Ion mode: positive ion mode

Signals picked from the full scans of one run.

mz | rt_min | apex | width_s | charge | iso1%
146.063 | 2.55 | 1.5e2 | 3 | - | -
534.966 | 2.55 | 6.3e1 | 7 | - | -
141.962 | 2.64 | 4.3e1 | 6 | - | -
114.962 | 2.64 | 4.3e1 | 15 | - | -
140.955 | 2.65 | 6.4e1 | 113 | - | -
182.965 | 2.67 | 4.8e1 | 49 | - | -
339.958 | 2.69 | 3.4e1 | 4 | - | -
115.966 | 2.70 | 2.3e2 | 157 | - | -
141.957 | 2.70 | 4.4e1 | 12 | - | -
142.995 | 2.70 | 4.0e1 | 16 | - | -
192.143 | 2.82 | 3.1e2 | 3 | - | -
141.961 | 2.86 | 3.7e1 | 7 | - | -
141.988 | 2.87 | 3.6e1 | 10 | - | -
158.965 | 2.89 | 7.9e1 | 111 | - | -
186.972 | 2.96 | 7.0e1 | 22 | - | -
100.961 | 2.96 | 3.3e1 | 48 | - | -
128.954 | 3.13 | 3.2e1 | 16 | - | -
141.963 | 3.16 | 3.9e1 | 10 | - | -
163.077 | 3.23 | 1.1e3 | 3 | - | -
579.142 | 3.23 | 8.3e2 | 3 | - | -
741.195 | 3.23 | 5.2e2 | 6 | - | -
278.033 | 3.23 | 5.1e2 | 4 | - | -
445.067 | 3.23 | 5.0e2 | 4 | 1 | 23
581.139 | 3.23 | 3.6e2 | 3 | - | -
365.124 | 3.23 | 2.6e2 | 3 | - | -
280.031 | 3.23 | 2.3e2 | 4 | - | -
399.063 | 3.23 | 1.8e2 | 3 | - | -
132.056 | 3.23 | 1.3e2 | 3 | - | -
145.052 | 3.23 | 1.2e2 | 4 | - | -
392.061 | 3.23 | 1.2e2 | 3 | - | -
453.013 | 3.23 | 1.1e2 | 4 | - | -
237.007 | 3.23 | 1.0e2 | 5 | - | -
127.041 | 3.23 | 5.9e1 | 5 | - | -
447.056 | 3.25 | 2.6e2 | 5 | - | -
141.958 | 3.28 | 4.0e1 | 34 | - | -
139.988 | 3.32 | 5.5e1 | 8 | - | -
202.128 | 3.35 | 1.2e2 | 3 | - | -
504.988 | 3.37 | 4.4e2 | 4 | - | -
130.067 | 3.37 | 3.1e2 | 4 | - | -
506.989 | 3.37 | 2.4e2 | 4 | - | -
161.061 | 3.38 | 5.0e1 | 6 | - | -
355.104 | 3.50 | 4.2e2 | 4 | - | -
290.000 | 3.50 | 2.2e2 | 3 | - | -
408.020 | 3.50 | 9.5e1 | 3 | - | -
193.051 | 3.52 | 5.8e2 | 5 | - | -
757.229 | 3.52 | 1.4e2 | 4 | - | -
141.985 | 3.55 | 3.6e1 | 19 | - | -
182.965 | 3.57 | 4.4e1 | 19 | - | -
140.998 | 3.59 | 7.3e1 | 29 | - | -
182.966 | 3.59 | 4.2e1 | 19 | - | -
113.966 | 3.60 | 3.4e1 | 84 | - | -
158.006 | 3.62 | 3.3e1 | 41 | - | -
141.961 | 3.64 | 4.2e1 | 18 | - | -
142.994 | 3.67 | 3.5e1 | 8 | - | -
108.965 | 3.69 | 3.6e1 | 30 | - | -
186.968 | 3.72 | 6.3e1 | 7 | - | -
140.993 | 3.76 | 8.6e1 | 7 | - | -
133.978 | 3.76 | 3.4e1 | 52 | - | -
300.870 | 3.76 | 3.4e1 | 10 | - | -
137.967 | 3.77 | 6.6e1 | 150 | - | -
141.959 | 3.81 | 5.3e1 | 12 | - | -
179.074 | 3.86 | 6.8e1 | 8 | - | -
186.986 | 3.88 | 4.0e1 | 9 | - | -
225.076 | 3.89 | 2.9e2 | 4 | - | -
399.125 | 3.89 | 1.8e2 | 5 | - | -
299.009 | 3.89 | 9.5e1 | 6 | - | -
147.048 | 3.89 | 6.8e1 | 5 | - | -
508.080 | 3.89 | 3.8e1 | 6 | - | -
145.050 | 3.89 | 3.3e1 | 9 | - | -
355.119 | 3.91 | 3.2e2 | 7 | - | -
373.130 | 3.91 | 3.2e2 | 6 | - | -
422.169 | 3.91 | 2.1e2 | 3 | - | -
343.121 | 3.91 | 2.0e2 | 10 | 1 | 26
427.125 | 3.91 | 1.6e2 | 5 | - | -
655.121 | 3.91 | 1.5e2 | 7 | - | -
165.057 | 3.91 | 9.9e1 | 4 | - | -
177.058 | 3.91 | 8.8e1 | 7 | - | -
463.058 | 3.91 | 8.5e1 | 6 | - | -
374.139 | 3.91 | 8.0e1 | 7 | - | -
155.073 | 3.91 | 7.6e1 | 4 | - | -
137.062 | 3.91 | 7.3e1 | 3 | - | -
212.991 | 3.91 | 4.4e1 | 5 | - | -
203.074 | 3.93 | 4.0e1 | 4 | - | -
195.069 | 3.93 | 3.3e1 | 6 | - | -
182.964 | 3.96 | 3.5e1 | 7 | - | -
186.983 | 3.98 | 4.0e1 | 8 | - | -
373.132 | 4.00 | 2.8e2 | 5 | - | -
609.116 | 4.00 | 1.6e2 | 4 | 1 | 28
602.114 | 4.00 | 5.7e1 | 5 | - | -
656.120 | 4.00 | 5.3e1 | 7 | - | -
607.124 | 4.00 | 5.2e1 | 10 | - | -
428.048 | 4.00 | 4.8e1 | 5 | - | -
153.056 | 4.00 | 4.1e1 | 6 | - | -
570.226 | 4.00 | 3.6e1 | 6 | - | -
281.051 | 4.01 | 3.4e1 | 5 | - | -
117.963 | 4.05 | 1.2e2 | 158 | - | -
101.510 | 4.05 | 7.1e1 | 70 | - | -
154.970 | 4.06 | 6.6e1 | 200 | - | -
125.967 | 4.06 | 5.6e1 | 69 | - | -
182.968 | 4.06 | 4.2e1 | 13 | - | -
480.173 | 4.08 | 3.9e2 | 3 | - | -
141.989 | 4.10 | 4.0e1 | 18 | - | -
138.981 | 4.12 | 1.1e2 | 153 | - | -
104.036 | 4.12 | 5.9e1 | 3 | - | -
172.097 | 4.13 | 4.0e2 | 3 | - | -
156.993 | 4.13 | 7.0e1 | 7 | - | -
140.954 | 4.15 | 7.1e1 | 70 | - | -
100.962 | 4.17 | 3.6e1 | 28 | - | -
161.082 | 4.22 | 1.3e2 | 3 | - | -
145.053 | 4.22 | 3.9e1 | 8 | - | -
595.169 | 4.23 | 8.4e2 | 4 | 1 | 30
236.186 | 4.23 | 2.8e2 | 4 | - | -
441.105 | 4.23 | 2.6e2 | 4 | - | -
193.054 | 4.23 | 6.9e1 | 3 | - | -
304.990 | 4.23 | 3.3e1 | 8 | - | -
100.014 | 4.29 | 8.6e1 | 130 | - | -
140.997 | 4.29 | 7.6e1 | 29 | - | -
142.990 | 4.29 | 3.5e1 | 6 | - | -
133.980 | 4.29 | 3.4e1 | 11 | - | -
141.984 | 4.29 | 3.4e1 | 9 | - | -
267.904 | 4.32 | 3.5e1 | 5 | - | -
100.510 | 4.34 | 3.5e2 | 139 | - | -
158.966 | 4.34 | 9.1e1 | 6 | - | -
140.958 | 4.34 | 6.8e1 | 11 | - | -
697.055 | 4.42 | 8.8e1 | 5 | - | -
452.035 | 4.42 | 7.6e1 | 6 | - | -
147.059 | 4.42 | 4.7e1 | 9 | - | -
507.999 | 4.42 | 4.7e1 | 6 | - | -
1416.187 | 4.42 | 3.4e1 | 4 | - | -
399.121 | 4.44 | 2.3e3 | 5 | 1 | 25
237.068 | 4.44 | 1.5e3 | 5 | - | -
558.192 | 4.44 | 8.3e2 | 4 | 1 | 31
877.198 | 4.44 | 6.8e2 | 4 | 1 | 45
130.066 | 4.44 | 5.1e2 | 6 | 1 | 15
933.119 | 4.44 | 5.0e2 | 5 | 1 | 44
479.084 | 4.44 | 3.1e2 | 5 | 1 | 28
161.083 | 4.44 | 2.4e2 | 5 | 1 | 12
206.052 | 4.44 | 2.4e2 | 5 | - | -
205.045 | 4.44 | 2.2e2 | 5 | - | -
1411.193 | 4.44 | 1.9e2 | 4 | - | -
398.120 | 4.44 | 1.7e2 | 6 | - | -
177.052 | 4.44 | 1.6e2 | 5 | - | -
691.107 | 4.44 | 1.3e2 | 4 | 1 | 39
957.155 | 4.44 | 1.0e2 | 4 | 1 | 52
1414.188 | 4.44 | 8.7e1 | 5 | - | -
382.105 | 4.44 | 7.8e1 | 7 | - | -
505.996 | 4.44 | 7.8e1 | 6 | - | -
502.995 | 4.44 | 7.8e1 | 6 | - | -
1549.068 | 4.44 | 7.2e1 | 4 | - | -
144.069 | 4.44 | 7.1e1 | 6 | - | -
397.112 | 4.44 | 6.9e1 | 4 | - | -
368.104 | 4.44 | 6.3e1 | 5 | - | -
381.113 | 4.44 | 5.7e1 | 6 | - | -
1547.067 | 4.44 | 5.3e1 | 5 | - | -
699.053 | 4.44 | 5.1e1 | 5 | - | -
529.049 | 4.44 | 4.8e1 | 4 | - | -
577.029 | 4.44 | 4.6e1 | 6 | - | -
219.064 | 4.44 | 4.5e1 | 6 | - | -
1551.066 | 4.44 | 4.4e1 | 5 | - | -
146.062 | 4.44 | 4.1e1 | 6 | - | -
1014.076 | 4.44 | 3.2e1 | 5 | - | -
160.073 | 4.45 | 1.1e3 | 5 | - | -
455.046 | 4.45 | 2.4e2 | 7 | - | -
457.040 | 4.45 | 1.2e2 | 4 | 1 | 31
423.023 | 4.45 | 1.2e2 | 7 | 1 | 18
431.116 | 4.45 | 1.1e2 | 6 | - | -
145.054 | 4.45 | 9.4e1 | 8 | - | -
508.994 | 4.45 | 8.4e1 | 6 | 1 | 23
504.990 | 4.45 | 8.0e1 | 5 | - | -
756.044 | 4.45 | 5.9e1 | 5 | - | -
1030.103 | 4.45 | 5.7e1 | 5 | - | -
304.005 | 4.45 | 4.4e1 | 6 | - | -
422.026 | 4.45 | 4.1e1 | 6 | - | -
319.147 | 4.45 | 3.9e1 | 6 | - | -
536.997 | 4.47 | 7.3e2 | 8 | - | -
538.999 | 4.47 | 1.7e2 | 6 | - | -
535.494 | 4.47 | 4.7e1 | 6 | - | -
680.890 | 4.47 | 3.4e1 | 8 | - | -
682.895 | 4.49 | 4.3e1 | 7 | - | -
679.889 | 4.49 | 3.2e1 | 8 | - | -
141.988 | 4.56 | 3.6e1 | 17 | - | -
184.989 | 4.57 | 8.1e1 | 13 | - | -
101.968 | 4.59 | 6.4e1 | 101 | - | -
141.958 | 4.62 | 4.5e1 | 7 | - | -
141.962 | 4.64 | 5.2e1 | 11 | - | -
975.245 | 4.66 | 2.3e2 | 7 | 1 | 44
458.118 | 4.66 | 8.5e1 | 4 | - | -
139.990 | 4.68 | 7.5e1 | 15 | - | -
460.116 | 4.68 | 3.6e1 | 4 | - | -
117.963 | 4.69 | 1.1e2 | 23 | 1 | 15
558.281 | 4.71 | 6.8e1 | 7 | - | -
182.965 | 4.71 | 4.4e1 | 26 | 1 | 21
355.117 | 4.71 | 3.3e1 | 11 | - | -
115.966 | 4.73 | 2.3e2 | 350 | - | -
142.992 | 4.74 | 3.2e1 | 10 | - | -
475.080 | 4.76 | 1.1e2 | 4 | - | -
137.062 | 4.76 | 7.6e1 | 4 | - | -
218.981 | 4.76 | 4.9e1 | 5 | - | -
145.958 | 4.78 | 9.0e1 | 18 | - | -
815.160 | 4.86 | 2.8e2 | 3 | - | -
618.970 | 4.86 | 3.8e1 | 5 | - | -
447.108 | 4.88 | 2.2e3 | 4 | 2 | 51
436.179 | 4.88 | 2.1e3 | 4 | - | -
448.110 | 4.88 | 1.4e3 | 4 | 2 | 46
521.083 | 4.88 | 1.1e3 | 4 | 1 | 24
441.139 | 4.88 | 8.5e2 | 4 | 1 | 21
472.071 | 4.88 | 6.1e2 | 6 | - | -
475.079 | 4.88 | 5.9e2 | 4 | - | -
155.071 | 4.88 | 5.4e2 | 4 | - | -
437.188 | 4.88 | 5.3e2 | 4 | - | -
147.046 | 4.88 | 3.9e2 | 4 | - | -
238.039 | 4.88 | 3.4e2 | 4 | 2 | 24
313.023 | 4.88 | 3.2e2 | 4 | - | -
457.115 | 4.88 | 2.8e2 | 4 | - | -
477.075 | 4.88 | 2.6e2 | 4 | - | -
464.218 | 4.88 | 2.6e2 | 4 | - | -
210.994 | 4.88 | 2.5e2 | 4 | - | -
547.039 | 4.88 | 2.3e2 | 4 | - | -
425.167 | 4.88 | 2.2e2 | 4 | 1 | 20
315.021 | 4.88 | 1.7e2 | 4 | - | -
401.148 | 4.88 | 1.7e2 | 6 | - | -
127.041 | 4.88 | 1.5e2 | 4 | - | -
212.989 | 4.88 | 1.2e2 | 3 | - | -
317.127 | 4.88 | 1.2e2 | 4 | - | -
218.983 | 4.88 | 7.3e1 | 4 | - | -
620.976 | 4.88 | 6.8e1 | 3 | - | -
123.047 | 4.88 | 6.7e1 | 5 | - | -
145.052 | 4.88 | 6.3e1 | 4 | - | -
211.991 | 4.88 | 5.7e1 | 5 | - | -
529.031 | 4.88 | 4.6e1 | 4 | - | -
182.191 | 4.93 | 8.7e1 | 4 | - | -
108.965 | 4.93 | 3.4e1 | 39 | - | -
186.968 | 4.97 | 7.0e1 | 21 | - | -
663.194 | 4.98 | 5.5e1 | 8 | - | -
812.250 | 4.98 | 3.3e1 | 8 | - | -
552.022 | 5.00 | 7.8e1 | 3 | - | -
182.964 | 5.03 | 4.7e1 | 8 | - | -
158.005 | 5.03 | 3.7e1 | 9 | - | -
434.084 | 5.05 | 5.3e1 | 8 | - | -
128.955 | 5.10 | 3.1e1 | 77 | - | -
178.994 | 5.12 | 3.2e1 | 20 | - | -
156.989 | 5.12 | 3.1e1 | 22 | - | -
140.956 | 5.19 | 7.9e1 | 51 | - | -
100.961 | 5.19 | 4.0e1 | 32 | - | -
487.164 | 5.20 | 4.3e1 | 7 | - | -
125.968 | 5.22 | 6.0e1 | 86 | - | -
535.184 | 5.22 | 5.3e1 | 6 | - | -
833.186 | 5.22 | 5.1e1 | 7 | - | -
141.988 | 5.24 | 3.6e1 | 22 | - | -
517.174 | 5.25 | 2.1e2 | 7 | 1 | 28
133.977 | 5.31 | 3.1e1 | 45 | - | -
140.996 | 5.32 | 7.5e1 | 57 | - | -
186.975 | 5.34 | 5.9e1 | 12 | - | -
141.983 | 5.36 | 3.5e1 | 8 | - | -
140.998 | 5.41 | 6.1e1 | 17 | - | -
192.068 | 5.41 | 6.0e1 | 3 | - | -
184.986 | 5.44 | 8.0e1 | 12 | - | -
143.962 | 5.46 | 2.0e2 | 573 | - | -
182.966 | 5.46 | 5.5e1 | 24 | - | -
140.954 | 5.48 | 6.4e1 | 26 | - | -
141.959 | 5.51 | 4.7e1 | 36 | - | -
178.992 | 5.51 | 3.8e1 | 41 | - | -
158.008 | 5.51 | 3.8e1 | 9 | - | -
113.967 | 5.53 | 4.1e1 | 150 | - | -
506.123 | 5.53 | 4.1e1 | 4 | - | -
697.233 | 5.54 | 5.5e1 | 5 | - | -
505.124 | 5.54 | 5.4e1 | 6 | 2 | 45
111.522 | 5.59 | 5.0e1 | 73 | - | -
517.178 | 5.61 | 7.1e1 | 8 | - | -
535.181 | 5.63 | 3.8e1 | 8 | 1 | 24
141.988 | 5.65 | 3.1e1 | 13 | - | -
100.965 | 5.70 | 3.1e1 | 5 | - | -
153.962 | 5.73 | 3.8e1 | 36 | - | -
186.968 | 5.78 | 5.6e1 | 10 | - | -
182.967 | 5.80 | 4.6e1 | 18 | - | -
158.006 | 5.83 | 3.8e1 | 42 | - | -
140.996 | 5.92 | 7.3e1 | 32 | - | -
114.961 | 5.92 | 3.2e1 | 7 | - | -
141.959 | 5.95 | 3.9e1 | 9 | - | -
158.964 | 5.97 | 9.6e1 | 161 | - | -
534.048 | 6.00 | 4.2e2 | 4 | - | -
536.045 | 6.00 | 2.1e2 | 4 | - | -
236.116 | 6.00 | 2.0e2 | 3 | - | -
398.168 | 6.00 | 1.2e2 | 4 | - | -
454.089 | 6.00 | 1.2e2 | 4 | - | -
218.106 | 6.00 | 9.3e1 | 4 | - | -
451.079 | 6.00 | 6.0e1 | 3 | - | -
140.955 | 6.07 | 7.0e1 | 39 | - | -
160.079 | 6.09 | 1.6e2 | 4 | - | -
304.086 | 6.09 | 6.5e1 | 3 | - | -
305.093 | 6.09 | 5.5e1 | 4 | - | -
336.112 | 6.10 | 3.1e2 | 5 | - | -
154.969 | 6.10 | 6.4e1 | 62 | - | -
916.154 | 6.14 | 3.6e1 | 5 | - | -
415.094 | 6.16 | 1.7e2 | 6 | 1 | 44
844.186 | 6.16 | 1.1e2 | 6 | - | -
601.194 | 6.16 | 1.0e2 | 7 | - | -
680.146 | 6.16 | 7.0e1 | 6 | - | -
406.091 | 6.16 | 5.6e1 | 5 | 2 | 38
919.158 | 6.16 | 4.6e1 | 5 | - | -
666.135 | 6.16 | 4.0e1 | 5 | - | -
850.204 | 6.16 | 3.7e1 | 5 | - | -
810.728 | 6.16 | 3.7e1 | 5 | - | -
804.234 | 6.16 | 3.6e1 | 5 | - | -
918.158 | 6.16 | 3.3e1 | 5 | - | -
178.992 | 6.16 | 3.3e1 | 23 | - | -
423.131 | 6.16 | 3.3e1 | 8 | - | -
457.072 | 6.16 | 3.2e1 | 7 | - | -
517.172 | 6.17 | 1.9e3 | 6 | 1 | 33
535.184 | 6.17 | 1.6e3 | 6 | 1 | 32
808.308 | 6.17 | 1.1e3 | 6 | 1 | 42
819.232 | 6.17 | 3.8e2 | 5 | 2 | 87
813.264 | 6.17 | 3.6e2 | 8 | - | -
893.206 | 6.17 | 3.3e2 | 6 | - | -
487.163 | 6.17 | 2.8e2 | 6 | - | -
475.077 | 6.17 | 2.1e2 | 7 | 1 | 25
895.206 | 6.17 | 2.0e2 | 6 | 1 | 43
797.288 | 6.17 | 1.6e2 | 6 | - | -
773.268 | 6.17 | 1.5e2 | 6 | - | -
836.339 | 6.17 | 1.5e2 | 5 | 1 | 41
424.099 | 6.17 | 1.4e2 | 6 | 2 | 42
847.202 | 6.17 | 1.3e2 | 6 | - | -
326.063 | 6.17 | 1.3e2 | 7 | - | -
365.126 | 6.17 | 1.2e2 | 8 | 1 | 28
355.119 | 6.17 | 1.2e2 | 5 | - | -
845.196 | 6.17 | 1.0e2 | 4 | - | -
313.025 | 6.17 | 9.3e1 | 7 | - | -
664.132 | 6.17 | 8.7e1 | 7 | - | -
651.125 | 6.17 | 8.4e1 | 7 | 1 | 58
400.089 | 6.17 | 7.9e1 | 7 | 2 | 41
679.146 | 6.17 | 7.8e1 | 7 | - | -
153.058 | 6.17 | 7.0e1 | 6 | - | -
886.194 | 6.17 | 6.7e1 | 6 | 1 | 59
790.269 | 6.17 | 6.0e1 | 4 | - | -
373.128 | 6.17 | 5.7e1 | 5 | - | -
179.073 | 6.17 | 5.4e1 | 11 | - | -
619.203 | 6.17 | 4.7e1 | 5 | - | -
993.098 | 6.17 | 4.6e1 | 5 | - | -
899.191 | 6.17 | 4.2e1 | 6 | - | -
416.599 | 6.17 | 3.8e1 | 5 | - | -
650.126 | 6.17 | 3.4e1 | 7 | - | -
162.070 | 6.17 | 3.4e1 | 6 | - | -
995.104 | 6.17 | 3.3e1 | 5 | - | -
526.145 | 6.19 | 1.4e2 | 5 | 1 | 32
425.095 | 6.19 | 7.9e1 | 6 | 2 | 31
327.059 | 6.19 | 7.1e1 | 6 | - | -
791.271 | 6.19 | 5.5e1 | 6 | 1 | 69
179.069 | 6.19 | 3.7e1 | 8 | - | -
505.173 | 6.21 | 9.9e1 | 7 | - | -
133.978 | 6.24 | 4.1e1 | 64 | - | -
182.963 | 6.24 | 3.8e1 | 15 | - | -
142.994 | 6.26 | 3.7e1 | 13 | - | -
158.007 | 6.29 | 3.2e1 | 21 | - | -
186.972 | 6.31 | 7.3e1 | 7 | - | -
138.981 | 6.36 | 1.0e2 | 324 | - | -
479.064 | 6.38 | 3.1e1 | 8 | - | -
535.184 | 6.39 | 1.2e3 | 7 | 1 | 30
808.306 | 6.39 | 5.6e2 | 5 | 1 | 41
517.173 | 6.39 | 3.8e2 | 10 | 1 | 31
813.261 | 6.39 | 2.4e2 | 5 | 1 | 35
893.204 | 6.39 | 1.8e2 | 7 | 1 | 42
820.234 | 6.39 | 1.3e2 | 5 | - | -
487.164 | 6.39 | 9.9e1 | 6 | - | -
836.342 | 6.39 | 9.4e1 | 4 | - | -
505.175 | 6.39 | 8.7e1 | 6 | - | -
619.207 | 6.39 | 8.5e1 | 7 | - | -
797.283 | 6.39 | 8.1e1 | 6 | 1 | 56
791.280 | 6.39 | 7.5e1 | 6 | 1 | 51
678.152 | 6.39 | 7.3e1 | 6 | - | -
355.119 | 6.39 | 6.9e1 | 7 | - | -
140.998 | 6.39 | 6.3e1 | 11 | - | -
845.203 | 6.39 | 5.5e1 | 5 | 1 | 48
651.125 | 6.39 | 5.4e1 | 5 | - | -
829.237 | 6.39 | 5.1e1 | 7 | - | -
179.073 | 6.39 | 4.9e1 | 8 | - | -
844.198 | 6.39 | 4.9e1 | 5 | - | -
203.073 | 6.39 | 4.5e1 | 6 | - | -
571.184 | 6.39 | 4.3e1 | 6 | - | -
325.110 | 6.39 | 3.6e1 | 5 | - | -
919.158 | 6.39 | 3.5e1 | 7 | - | -
337.109 | 6.39 | 3.4e1 | 5 | - | -
475.077 | 6.41 | 2.5e2 | 7 | 1 | 23
819.228 | 6.41 | 1.3e2 | 5 | - | -
415.093 | 6.41 | 6.8e1 | 8 | 2 | 55
373.134 | 6.41 | 6.5e1 | 7 | - | -
601.200 | 6.41 | 6.2e1 | 7 | 1 | 62
365.128 | 6.41 | 5.0e1 | 7 | 1 | 37
313.026 | 6.41 | 4.6e1 | 7 | - | -
239.093 | 6.41 | 4.0e1 | 6 | - | -
400.089 | 6.41 | 3.7e1 | 4 | 2 | 46
837.328 | 6.41 | 3.6e1 | 7 | - | -
677.133 | 6.41 | 3.6e1 | 6 | - | -
327.058 | 6.41 | 3.5e1 | 5 | - | -
773.267 | 6.41 | 3.2e1 | 8 | - | -
339.098 | 6.43 | 8.9e1 | 8 | - | -
424.098 | 6.43 | 8.5e1 | 8 | 2 | 45
177.058 | 6.43 | 4.2e1 | 5 | - | -
178.996 | 6.43 | 3.1e1 | 17 | - | -
142.995 | 6.48 | 3.7e1 | 10 | - | -
158.006 | 6.53 | 3.2e1 | 5 | - | -
